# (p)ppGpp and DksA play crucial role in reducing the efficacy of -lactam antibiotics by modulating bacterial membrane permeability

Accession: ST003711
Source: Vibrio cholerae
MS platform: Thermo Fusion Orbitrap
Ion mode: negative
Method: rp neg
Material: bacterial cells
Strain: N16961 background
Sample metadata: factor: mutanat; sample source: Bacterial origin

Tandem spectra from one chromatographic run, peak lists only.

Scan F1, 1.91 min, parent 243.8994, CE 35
61.9881 <100.0%>, 197.9061 <22.2%>, 201.1814 <8.4%>, 160.2029 <7.5%>, 80.0732 <7.4%>,
156.1502 <7.2%>, 239.9546 <7.1%>

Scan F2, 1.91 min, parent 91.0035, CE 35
79.7990 <100.0%>, 57.1749 <98.7%>, 74.9387 <97.3%>, 78.1181 <91.2%>, 88.1142 <89.1%>

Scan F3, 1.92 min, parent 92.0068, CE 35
82.8494 <100.0%>, 86.6016 <99.8%>, 57.5233 <92.9%>

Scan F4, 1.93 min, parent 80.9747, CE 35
58.0882 <100.0%>, 50.2771 <97.5%>, 68.8235 <96.1%>, 59.4374 <93.1%>, 66.8028 <82.2%>

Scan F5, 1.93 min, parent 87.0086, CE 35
83.5762 <100.0%>, 58.0308 <98.5%>, 62.9549 <93.7%>, 66.6784 <92.9%>

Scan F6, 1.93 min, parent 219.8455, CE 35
129.8668 <100.0%>, 186.1277 <84.6%>, 188.2281 <76.6%>, 101.9407 <70.0%>, 67.0768 <66.3%>

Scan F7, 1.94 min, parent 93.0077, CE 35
67.3328 <100.0%>, 85.8434 <99.1%>, 69.8412 <92.8%>, 60.7122 <92.4%>, 53.2016 <92.2%>,
84.0751 <90.5%>, 56.5411 <86.3%>, 50.4299 <82.9%>

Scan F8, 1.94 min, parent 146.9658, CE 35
61.9881 <100.0%>

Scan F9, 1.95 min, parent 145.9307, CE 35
61.9879 <100.0%>, 99.9478 <44.0%>, 113.1088 <43.5%>, 76.7664 <38.0%>, 79.7543 <37.9%>,
53.3619 <37.7%>, 92.7972 <35.7%>, 52.7934 <34.3%>, 93.6586 <33.3%>

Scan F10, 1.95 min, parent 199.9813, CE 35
61.9880 <100.0%>, 164.8357 <12.3%>, 115.0030 <10.2%>, 162.8386 <7.8%>, 71.0135 <5.5%>

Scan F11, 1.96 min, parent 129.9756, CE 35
61.9881 <100.0%>

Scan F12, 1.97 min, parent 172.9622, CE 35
71.0134 <100.0%>, 115.0031 <95.9%>, 131.8651 <50.5%>, 85.0289 <43.2%>, 128.8773 <39.6%>,
110.1176 <33.9%>
